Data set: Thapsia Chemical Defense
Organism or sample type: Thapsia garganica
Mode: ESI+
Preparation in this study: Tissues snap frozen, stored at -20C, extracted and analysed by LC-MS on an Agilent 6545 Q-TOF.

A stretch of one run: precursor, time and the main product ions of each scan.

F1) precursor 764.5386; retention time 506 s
mz,intensity
60.044,35
101.069,5
102.091,100
102.141,3
764.540,26

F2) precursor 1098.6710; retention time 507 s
mz,intensity
44.048,12
111.080,19
186.222,25
269.204,4
283.827,5
315.158,6
315.189,2
325.238,58
325.308,2
527.022,7
599.484,4
721.443,7
746.164,4
1011.033,5
1091.647,3
1091.806,8
1095.374,3
1098.672,100

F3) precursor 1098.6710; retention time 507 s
mz,intensity
44.048,19
60.915,3
197.135,3
211.146,9
223.111,11
255.139,4
283.131,18
325.236,100
325.306,4
326.223,3
327.176,4
351.252,4
671.425,5
681.369,6
777.196,5

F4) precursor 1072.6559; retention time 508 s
mz,intensity
103.094,4
315.159,2
323.372,2
325.238,49
325.677,2
326.180,2
326.236,12
326.793,4
491.266,2
901.249,2
1072.658,100

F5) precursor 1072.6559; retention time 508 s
mz,intensity
149.131,5
223.111,4
233.187,5
267.001,4
283.132,56
283.181,3
288.904,4
311.125,5
325.239,100
653.362,11
685.385,12

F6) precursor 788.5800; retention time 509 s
mz,intensity
60.044,49
88.075,4
101.073,8
102.091,100
102.142,4
788.580,22

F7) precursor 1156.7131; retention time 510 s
mz,intensity
60.044,20
60.064,2
60.083,1
61.048,6
102.091,21
195.983,3
277.898,2
325.251,1
1156.709,100

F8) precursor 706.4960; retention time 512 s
mz,intensity
47.920,3
71.084,6
102.090,12
551.328,14
607.392,17
663.456,100
663.709,6
664.392,5
664.454,25
706.495,90

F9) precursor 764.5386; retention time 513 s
mz,intensity
60.044,33
101.071,4
102.091,100
764.538,40

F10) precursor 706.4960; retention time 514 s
mz,intensity
102.090,4
607.393,12
663.455,100
664.465,7
706.497,59

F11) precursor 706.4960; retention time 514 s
mz,intensity
507.398,3
551.329,11
607.393,38
608.393,7
663.457,100
663.775,4
664.458,8

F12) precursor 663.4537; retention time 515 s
mz,intensity
57.069,17
58.074,16
133.101,9
189.126,5
307.109,8
319.104,3
327.079,7
366.696,7
383.141,13
439.204,49
439.661,6
495.267,100
497.697,4
551.327,22
552.996,3
663.462,8

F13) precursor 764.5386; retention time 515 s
mz,intensity
60.044,31
101.071,4
102.091,100
764.540,38

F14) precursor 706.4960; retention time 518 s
mz,intensity
88.077,11
607.389,5
663.455,100
663.550,4
664.460,9
706.496,73

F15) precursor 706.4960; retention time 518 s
mz,intensity
127.109,4
383.139,8
439.203,21
495.266,100
495.370,3
551.328,51
607.389,17

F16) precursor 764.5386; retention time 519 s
mz,intensity
60.044,34
101.071,5
102.091,100
764.537,37

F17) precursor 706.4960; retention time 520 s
mz,intensity
88.075,20
407.254,5
603.760,4
607.396,9
649.937,10
663.454,100
663.867,3
664.459,11
706.493,38

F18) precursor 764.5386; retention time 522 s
mz,intensity
60.044,49
101.069,4
102.091,100
663.451,3
764.538,51

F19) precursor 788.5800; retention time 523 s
mz,intensity
60.043,41
102.091,100
102.121,5
788.579,19

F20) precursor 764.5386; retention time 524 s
mz,intensity
60.044,48
102.091,100
102.129,5
103.093,6
705.495,4
764.538,64

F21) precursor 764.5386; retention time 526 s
mz,intensity
60.044,45
102.092,100
102.130,4
663.453,7
764.537,50

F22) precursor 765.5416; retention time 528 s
mz,intensity
60.044,20
102.091,100
102.141,4
103.095,18
677.503,4
765.541,56

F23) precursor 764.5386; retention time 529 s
mz,intensity
60.044,49
60.066,3
102.091,100
102.139,3
186.222,14
566.530,6
652.443,4
764.540,44

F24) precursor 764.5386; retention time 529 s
mz,intensity
42.034,3
60.044,88
102.091,100
663.456,11

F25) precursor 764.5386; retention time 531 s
mz,intensity
60.044,100
102.091,89
102.129,3
323.129,5
663.461,10
761.983,3

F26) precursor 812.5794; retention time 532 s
mz,intensity
60.044,9
72.078,9
102.092,100
103.093,12
397.878,5
431.838,6
468.909,4
649.453,18
667.999,6
812.582,18

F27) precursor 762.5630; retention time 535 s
mz,intensity
60.044,100
60.084,8
102.092,58
302.871,10
388.185,5
529.557,19
529.604,4
536.382,8
699.559,7
762.571,21

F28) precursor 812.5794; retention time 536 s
mz,intensity
60.044,16
101.070,4
102.092,100
103.094,34
277.074,4
599.505,4
656.481,4
778.940,3
785.362,18
810.939,6
812.576,56

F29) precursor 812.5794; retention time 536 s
mz,intensity
60.044,80
60.082,4
88.074,20
102.091,100
399.306,5
514.214,4
613.926,5

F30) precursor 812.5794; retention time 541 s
mz,intensity
60.044,29
102.091,100
103.092,4
598.417,13
599.506,6

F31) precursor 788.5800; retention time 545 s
mz,intensity
60.044,53
102.091,100
102.142,3
788.584,18

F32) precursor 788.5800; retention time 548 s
mz,intensity
60.044,40
101.069,4
102.091,100
788.579,17

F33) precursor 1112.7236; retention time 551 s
mz,intensity
60.044,12
102.090,13
102.108,4
102.142,1
927.439,2
1048.616,3
1099.142,1
1105.840,1
1106.771,2
1108.864,1
1112.725,100

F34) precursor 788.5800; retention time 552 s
mz,intensity
43.053,5
60.044,38
102.091,100
102.138,4
104.095,5
788.584,24

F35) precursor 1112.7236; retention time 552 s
mz,intensity
60.044,10
101.069,2
102.091,48
225.125,2
1106.616,2
1110.049,2
1111.166,2
1112.724,100

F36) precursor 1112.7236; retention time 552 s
mz,intensity
60.043,26
101.069,13
102.091,100
102.861,3
314.277,8
654.604,3
669.398,5
759.260,3
1112.730,20

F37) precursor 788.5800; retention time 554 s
mz,intensity
60.044,56
102.091,100
788.579,42

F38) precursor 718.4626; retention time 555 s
mz,intensity
60.046,68
89.094,6
102.090,65
187.220,49
187.234,18
457.272,18
589.481,60
617.596,100
658.286,20
711.563,13
711.598,6

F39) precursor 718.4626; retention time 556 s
mz,intensity
48.064,9
60.044,100
73.062,24
141.151,13
522.112,13
548.469,17

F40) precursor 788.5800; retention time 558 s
mz,intensity
60.044,59
102.091,100
102.139,4
788.579,29

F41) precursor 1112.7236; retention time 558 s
mz,intensity
60.044,23
102.091,18
355.066,9
355.122,1
392.876,2
945.740,3
1013.043,5
1025.524,1
1107.459,1
1112.720,100

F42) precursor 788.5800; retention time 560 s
mz,intensity
60.044,40
88.075,4
102.091,100
788.580,20

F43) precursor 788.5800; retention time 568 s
mz,intensity
43.017,3
59.059,3
60.044,28
102.091,100
575.506,3
788.582,29

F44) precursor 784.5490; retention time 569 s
mz,intensity
60.044,100
60.073,8
60.085,4
98.029,4

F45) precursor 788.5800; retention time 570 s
mz,intensity
60.044,17
102.091,100
102.130,4
788.575,15

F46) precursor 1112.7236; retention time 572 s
mz,intensity
60.044,20
60.066,1
102.091,27
102.140,1
623.526,1
1112.723,100

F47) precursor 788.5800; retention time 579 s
mz,intensity
60.044,46
102.091,100
788.576,25

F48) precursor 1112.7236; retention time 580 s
mz,intensity
60.044,21
102.091,33
102.135,1
120.159,2
200.057,1
669.398,2
670.430,7
879.652,11
1105.272,2
1108.169,2
1110.068,3
1112.721,100

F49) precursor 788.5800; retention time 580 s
mz,intensity
60.044,42
102.091,100
575.503,5
788.579,19

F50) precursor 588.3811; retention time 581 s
mz,intensity
60.044,43
102.091,100
102.129,4
487.290,4
588.382,23

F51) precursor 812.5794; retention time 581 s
mz,intensity
60.044,64
102.091,100
102.142,4
812.578,20
